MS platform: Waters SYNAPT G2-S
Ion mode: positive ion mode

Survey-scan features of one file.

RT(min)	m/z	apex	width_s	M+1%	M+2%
11.36	161.096	2.9e3	6	17	-
11.36	281.050	1.8e3	5	-	-
11.36	179.106	1.5e3	5	-	-
11.36	250.118	1.3e3	5	-	-
11.36	219.173	1.2e3	5	-	-
11.36	170.096	1.0e3	6	-	-
11.36	163.075	7.8e2	6	-	-
11.36	223.064	7.7e2	5	-	-
11.36	191.143	4.3e2	11	-	-
11.36	257.247	3.7e2	9	-	-
11.36	293.109	3.4e2	5	-	-
11.37	355.068	4.3e2	6	-	-
11.41	113.963	1.9e3	4	-	-
11.41	141.959	1.0e3	10	-	-
11.41	224.128	7.5e2	4	-	-
11.41	194.117	5.1e2	22	-	-
11.41	174.972	4.4e2	15	-	-
11.43	156.042	1.8e3	33	-	-
11.44	281.050	1.8e3	5	-	-
11.44	179.106	1.4e3	6	-	-
11.44	219.173	1.3e3	5	-	-
11.44	299.061	7.6e2	5	-	-
11.44	297.082	5.9e2	12	-	-
11.44	371.101	4.3e2	18	-	-
11.44	191.142	3.9e2	6	-	-
11.46	271.262	6.9e2	5	-	-
11.46	133.065	6.7e2	6	-	-
11.49	140.068	9.8e2	66	-	-
11.49	134.942	8.0e2	11	-	-
11.49	230.890	7.0e2	11	-	-
11.49	184.969	4.1e2	11	-	-
11.49	172.862	4.0e2	10	-	-
11.50	113.963	2.2e3	5	-	-
11.50	178.909	1.6e3	11	-	-
11.50	141.959	1.1e3	5	8	-
11.50	118.086	7.9e2	5	-	-
11.50	224.127	7.3e2	5	-	-
11.50	132.958	3.9e2	10	-	-
11.54	177.127	3.0e3	5	-	-
11.54	281.050	1.7e3	4	-	-
11.54	179.107	1.7e3	4	-	-
11.54	250.118	1.2e3	5	-	-
11.54	223.063	7.5e2	4	-	-
11.54	271.263	6.5e2	4	-	-
11.54	299.294	5.4e2	11	26	-
11.56	299.061	7.0e2	5	-	-
11.59	301.074	1.4e3	11	-	-
11.59	131.974	1.3e3	11	-	-
11.59	186.936	8.3e2	13	-	-
11.59	224.127	6.7e2	5	20	-
11.59	170.977	4.8e2	11	-	-
11.59	296.844	3.7e2	39	-	-
11.63	250.118	1.4e3	5	18	-
11.63	170.096	1.1e3	6	-	-
11.63	228.232	7.2e2	6	17	-
11.63	223.063	6.3e2	6	-	-
11.63	299.060	5.8e2	5	-	-
11.63	271.263	5.6e2	5	-	-
11.65	281.051	1.4e3	5	-	-
11.68	113.963	2.0e3	4	7	-
11.68	131.974	1.3e3	4	-	-
11.68	214.930	9.3e2	15	8	-
11.68	141.959	9.0e2	4	12	-
11.68	152.953	5.7e2	31	-	-
11.68	198.984	4.6e2	9	-	-
11.72	161.095	3.0e3	6	-	-
11.72	281.050	1.7e3	6	-	-
11.72	219.173	1.1e3	6	-	-
11.72	163.075	7.9e2	6	17	-
11.72	223.063	7.7e2	4	-	-
11.72	159.117	7.3e2	6	-	-
11.78	131.974	1.4e3	10	-	-
11.78	159.969	7.2e2	6	13	-
11.81	177.127	2.9e3	4	-	-
11.81	179.107	1.7e3	4	-	-
11.81	281.050	1.6e3	4	-	-
11.81	250.118	1.3e3	4	16	-
11.81	223.063	7.8e2	4	-	-
11.81	299.061	7.4e2	6	-	-
11.81	297.082	5.6e2	4	-	-
11.81	271.262	5.2e2	4	-	-
11.81	299.294	4.1e2	6	-	-
11.81	220.179	3.8e2	4	-	-
11.81	162.100	3.5e2	10	-	-
11.87	217.103	4.6e2	11	-	-
11.87	429.240	3.9e2	11	-	-
11.90	281.051	1.7e3	5	-	-
11.90	219.174	1.1e3	5	-	-
11.90	223.063	6.4e2	5	-	-
11.94	155.974	3.8e2	11	-	-
11.96	113.963	2.6e3	6	-	-
11.96	246.862	1.7e3	11	-	-
11.96	141.959	1.1e3	6	-	-
11.96	174.973	5.1e2	11	-	-
12.00	281.050	1.6e3	4	-	-
12.00	149.024	1.5e3	5	11	-
12.00	250.118	1.3e3	4	-	-
12.00	219.174	1.3e3	4	-	-
12.00	170.096	1.2e3	4	-	-
12.00	159.117	8.3e2	10	18	-
